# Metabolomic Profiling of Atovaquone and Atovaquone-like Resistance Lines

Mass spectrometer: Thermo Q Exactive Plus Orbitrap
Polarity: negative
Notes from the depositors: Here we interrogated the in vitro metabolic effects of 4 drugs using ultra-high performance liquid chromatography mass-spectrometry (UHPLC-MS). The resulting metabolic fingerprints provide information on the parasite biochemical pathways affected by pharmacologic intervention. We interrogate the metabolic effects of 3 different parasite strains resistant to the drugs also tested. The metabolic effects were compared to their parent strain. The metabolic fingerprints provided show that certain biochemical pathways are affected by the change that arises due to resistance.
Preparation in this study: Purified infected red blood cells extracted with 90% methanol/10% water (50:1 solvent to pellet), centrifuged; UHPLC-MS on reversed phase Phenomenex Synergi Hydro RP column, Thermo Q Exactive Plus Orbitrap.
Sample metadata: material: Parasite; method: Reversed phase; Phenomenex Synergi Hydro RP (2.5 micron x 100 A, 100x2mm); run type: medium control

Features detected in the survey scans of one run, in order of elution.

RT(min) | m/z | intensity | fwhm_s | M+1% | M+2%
2.90 | 268.099 | 9.7e4 | 7 | - | -
2.90 | 150.056 | 8.4e4 | 8 | - | -
2.93 | 345.029 | 3.0e5 | 18 | - | -
2.93 | 132.045 | 1.4e5 | 4 | - | -
2.93 | 307.089 | 1.2e5 | 12 | - | -
2.93 | 251.989 | 1.2e5 | 18 | - | -
2.93 | 146.063 | 1.0e5 | 4 | - | -
2.95 | 142.020 | 5.4e5 | 24 | - | -
2.96 | 168.028 | 6.2e5 | 12 | - | -
2.96 | 271.948 | 5.5e5 | 18 | - | -
2.96 | 236.015 | 4.9e5 | 16 | 7 | -
2.96 | 309.031 | 3.6e5 | 14 | - | -
2.96 | 331.013 | 1.7e5 | 13 | - | -
2.96 | 154.012 | 1.5e5 | 16 | - | -
2.96 | 229.998 | 1.4e5 | 17 | - | -
2.96 | 132.014 | 1.4e5 | 5 | - | -
2.96 | 263.993 | 1.3e5 | 22 | - | -
2.96 | 305.023 | 1.2e5 | 18 | - | -
2.96 | 143.021 | 1.1e5 | 22 | - | -
2.96 | 500.048 | 8.7e4 | 16 | - | -
2.97 | 442.069 | 2.1e5 | 11 | 17 | -
3.00 | 232.975 | 1.9e5 | 22 | - | -
3.00 | 295.116 | 1.5e5 | 7 | - | -
3.01 | 456.085 | 4.1e5 | 17 | - | -
3.01 | 478.066 | 1.8e5 | 16 | - | -
3.01 | 132.046 | 1.6e5 | 3 | - | -
3.01 | 318.018 | 1.0e5 | 15 | - | -
3.01 | 299.006 | 8.7e4 | 20 | - | -
3.04 | 156.991 | 1.8e5 | 22 | - | -
3.04 | 146.028 | 1.1e5 | 5 | - | -
3.05 | 159.939 | 2.3e5 | 17 | - | -
3.05 | 141.092 | 2.2e5 | 32 | - | -
3.06 | 217.003 | 6.5e5 | 22 | 7 | -
3.06 | 155.002 | 4.7e5 | 24 | - | -
3.06 | 400.112 | 1.4e5 | 5 | 16 | -
3.06 | 127.001 | 1.1e5 | 21 | - | -
3.07 | 250.031 | 4.8e5 | 19 | 9 | -
3.07 | 332.034 | 1.0e5 | 17 | - | -
3.08 | 234.976 | 1.5e5 | 22 | - | -
3.08 | 146.064 | 1.3e5 | 5 | - | -
3.08 | 132.046 | 9.6e4 | 7 | - | -
3.10 | 146.027 | 1.6e5 | 2 | - | -
3.11 | 132.014 | 1.1e5 | 5 | - | -
3.11 | 514.064 | 9.3e4 | 20 | - | -
3.11 | 317.030 | 9.1e4 | 17 | - | -
3.14 | 492.082 | 2.5e5 | 28 | 17 | -
3.16 | 470.100 | 5.5e5 | 21 | 15 | 4
3.16 | 285.963 | 3.9e5 | 21 | 5 | -
3.16 | 118.927 | 2.2e5 | 9 | - | -
3.16 | 146.077 | 1.1e5 | 3 | - | -
3.16 | 353.028 | 1.1e5 | 18 | - | -
3.17 | 146.027 | 4.2e5 | 4 | - | -
3.17 | 114.934 | 3.7e5 | 5 | - | -
3.17 | 146.062 | 2.9e5 | 9 | - | -
3.17 | 146.021 | 1.1e5 | 8 | - | -
3.18 | 132.020 | 1.0e5 | 6 | - | -
3.20 | 500.081 | 1.2e5 | 9 | - | -
3.21 | 331.046 | 3.0e5 | 11 | 13 | -
3.21 | 243.976 | 1.2e5 | 6 | - | -
3.21 | 484.116 | 6.3e5 | 10 | 18 | -
3.21 | 279.083 | 6.2e5 | 10 | 11 | -
3.21 | 114.934 | 4.1e5 | 3 | - | -
3.21 | 506.097 | 3.6e5 | 10 | 21 | -
3.21 | 331.055 | 2.8e5 | 9 | 9 | -
3.21 | 359.045 | 2.8e5 | 21 | 13 | -
3.21 | 246.971 | 2.5e5 | 7 | 17 | -
3.21 | 244.022 | 2.5e5 | 10 | 5 | -
3.21 | 235.072 | 1.6e5 | 9 | 16 | -
3.21 | 347.018 | 1.2e5 | 9 | - | -
3.21 | 528.079 | 1.2e5 | 12 | - | -
3.21 | 349.019 | 1.1e5 | 9 | - | -
3.21 | 464.083 | 1.0e5 | 15 | - | -
3.21 | 184.971 | 9.3e4 | 8 | - | -
3.21 | 227.960 | 9.1e4 | 8 | - | -
3.21 | 493.063 | 9.1e4 | 7 | - | -
3.21 | 215.960 | 8.9e4 | 9 | - | -
3.21 | 202.981 | 8.5e4 | 8 | - | -
3.21 | 210.016 | 8.4e4 | 10 | - | -
3.22 | 147.043 | 4.8e5 | 10 | 8 | -
3.22 | 146.298 | 1.0e5 | 9 | - | -
3.23 | 145.795 | 1.7e5 | 8 | - | -
3.23 | 515.045 | 1.0e5 | 10 | 36 | -
3.24 | 146.057 | 4.4e5 | 8 | - | -
3.24 | 346.010 | 3.3e5 | 9 | - | -
3.24 | 146.077 | 2.3e5 | 5 | - | -
3.24 | 478.099 | 1.8e5 | 8 | 17 | -
3.24 | 146.061 | 1.7e5 | 9 | 17 | -
3.26 | 146.031 | 2.2e5 | 8 | - | -
3.26 | 146.070 | 1.3e5 | 3 | - | -
3.26 | 146.083 | 8.8e4 | 4 | - | -
3.27 | 101.061 | 1.3e5 | 141 | - | -
3.27 | 266.004 | 1.1e5 | 24 | - | -
3.27 | 132.015 | 1.1e5 | 8 | - | -
3.27 | 331.995 | 1.1e5 | 29 | - | -
3.27 | 216.961 | 8.6e4 | 11 | - | -
3.28 | 118.927 | 2.6e5 | 34 | - | -
3.28 | 317.039 | 1.0e5 | 29 | - | -
3.29 | 132.045 | 1.0e5 | 6 | - | -
3.30 | 116.072 | 2.4e5 | 98 | - | -
3.30 | 244.014 | 2.2e5 | 24 | - | -
3.33 | 317.030 | 9.4e4 | 8 | - | -
3.34 | 323.047 | 6.7e5 | 10 | 10 | -
3.34 | 250.031 | 5.3e5 | 8 | 7 | -
3.34 | 456.085 | 2.7e5 | 9 | 13 | -
3.34 | 176.056 | 2.2e5 | 8 | - | -
3.34 | 219.077 | 9.3e4 | 6 | - | -
3.35 | 180.066 | 4.0e5 | 14 | - | -
3.35 | 156.103 | 3.7e5 | 138 | - | -
3.35 | 345.029 | 2.6e5 | 9 | 9 | -
3.35 | 145.062 | 2.1e5 | 33 | - | -
3.35 | 132.014 | 1.1e5 | 4 | - | -
3.35 | 332.034 | 1.1e5 | 7 | - | -
3.35 | 478.066 | 1.1e5 | 10 | 20 | -
3.35 | 190.965 | 9.4e4 | 30 | - | -
3.35 | 339.012 | 8.8e4 | 10 | - | -
3.38 | 130.944 | 4.6e5 | 75 | - | -
3.40 | 173.104 | 1.5e5 | 31 | - | -
3.43 | 285.107 | 1.1e5 | 29 | - | -
3.46 | 212.090 | 2.6e5 | 22 | 10 | -
3.46 | 191.073 | 2.1e5 | 21 | - | -
3.46 | 154.012 | 2.0e5 | 31 | - | -
3.46 | 299.006 | 2.0e5 | 28 | - | -
3.46 | 169.048 | 1.8e5 | 30 | - | -
3.46 | 181.010 | 1.3e5 | 38 | - | -
3.46 | 132.015 | 9.3e4 | 3 | - | -
3.47 | 234.976 | 2.9e5 | 29 | 9 | -
3.50 | 400.021 | 8.9e4 | 25 | - | -
3.51 | 156.991 | 2.0e5 | 33 | - | -
3.51 | 305.023 | 1.9e5 | 25 | 10 | -
3.51 | 198.931 | 1.3e5 | 28 | - | -
3.51 | 132.045 | 9.9e4 | 13 | - | -
3.53 | 318.018 | 3.1e5 | 27 | - | -
3.53 | 127.001 | 1.9e5 | 29 | - | -
3.53 | 312.001 | 1.7e5 | 31 | - | -
3.57 | 189.989 | 1.2e5 | 31 | - | -
3.60 | 132.014 | 1.1e5 | 7 | - | -
3.61 | 236.971 | 1.2e5 | 31 | - | -
3.62 | 331.013 | 4.2e5 | 29 | - | -
3.62 | 229.998 | 3.5e5 | 35 | - | -
3.62 | 293.930 | 1.2e5 | 28 | - | -
3.62 | 218.006 | 8.9e4 | 31 | - | -
3.63 | 413.016 | 1.0e5 | 26 | - | -
3.67 | 232.975 | 3.3e5 | 34 | - | -
3.67 | 207.967 | 2.5e5 | 38 | - | -
3.67 | 263.993 | 1.7e5 | 36 | - | -
3.67 | 132.046 | 1.1e5 | 4 | - | -
3.67 | 116.921 | 1.0e5 | 5 | - | -
3.67 | 247.971 | 9.4e4 | 35 | - | -
3.68 | 200.017 | 1.0e5 | 29 | - | -
3.68 | 201.025 | 9.9e4 | 31 | - | -
3.69 | 132.014 | 1.4e5 | 5 | - | -
3.70 | 132.045 | 1.5e5 | 3 | - | -
3.72 | 215.036 | 1.7e5 | 34 | - | -
3.77 | 132.045 | 1.8e5 | 4 | - | -
3.78 | 235.072 | 2.0e5 | 7 | 12 | -
3.78 | 251.989 | 1.7e5 | 53 | - | -
3.78 | 138.031 | 8.6e4 | 7 | - | -
3.79 | 201.957 | 2.4e5 | 62 | 6 | -
3.79 | 132.014 | 2.0e5 | 5 | - | -
3.79 | 132.020 | 1.8e5 | 6 | - | -
3.79 | 324.996 | 1.6e5 | 28 | - | -
3.79 | 272.948 | 9.4e4 | 49 | - | -
3.79 | 486.033 | 9.4e4 | 33 | - | -
3.82 | 234.976 | 2.2e5 | 5 | - | -
3.82 | 304.984 | 1.3e5 | 44 | - | -
3.83 | 118.927 | 2.0e5 | 4 | - | -
3.83 | 132.017 | 8.6e4 | 4 | - | -
3.84 | 132.003 | 9.0e4 | 7 | - | -
3.85 | 132.015 | 3.1e5 | 5 | - | -
3.86 | 464.051 | 2.8e5 | 25 | - | -
3.86 | 132.011 | 1.4e5 | 2 | 17 | -
3.87 | 100.934 | 3.5e5 | 44 | - | -
3.87 | 119.035 | 1.4e5 | 136 | - | -
3.88 | 116.007 | 2.2e5 | 7 | - | -
3.88 | 289.053 | 1.6e5 | 9 | - | -
3.88 | 628.018 | 8.5e4 | 13 | - | -
3.89 | 232.955 | 1.8e5 | 9 | - | -
3.89 | 132.049 | 1.4e5 | 5 | - | -
3.90 | 88.048 | 2.4e5 | 4 | - | -
3.90 | 118.927 | 2.0e5 | 5 | - | -
3.90 | 132.011 | 1.2e5 | 5 | - | -
3.90 | 132.061 | 1.1e5 | 6 | - | -
3.91 | 132.045 | 4.6e5 | 6 | - | -
3.91 | 133.027 | 3.3e5 | 16 | - | -
3.92 | 132.014 | 4.6e5 | 9 | 5 | -
3.93 | 386.975 | 1.2e5 | 12 | 12 | -
3.93 | 437.055 | 8.8e4 | 11 | - | -
3.94 | 156.103 | 2.8e5 | 4 | - | -
3.94 | 125.965 | 2.0e5 | 13 | - | -
3.94 | 144.976 | 1.1e5 | 14 | - | -
3.94 | 288.047 | 9.0e4 | 15 | - | -
3.95 | 230.007 | 1.8e5 | 21 | - | -
3.95 | 131.814 | 1.4e5 | 11 | 22 | -
3.96 | 436.052 | 5.4e5 | 13 | - | -
3.96 | 232.955 | 1.7e5 | 2 | 26 | -
3.96 | 320.987 | 1.4e5 | 17 | - | -
3.96 | 99.926 | 8.5e4 | 7 | - | -
3.96 | 458.043 | 8.4e4 | 13 | - | -
3.98 | 132.015 | 4.4e5 | 9 | - | -
3.98 | 451.016 | 1.6e5 | 12 | 39 | -
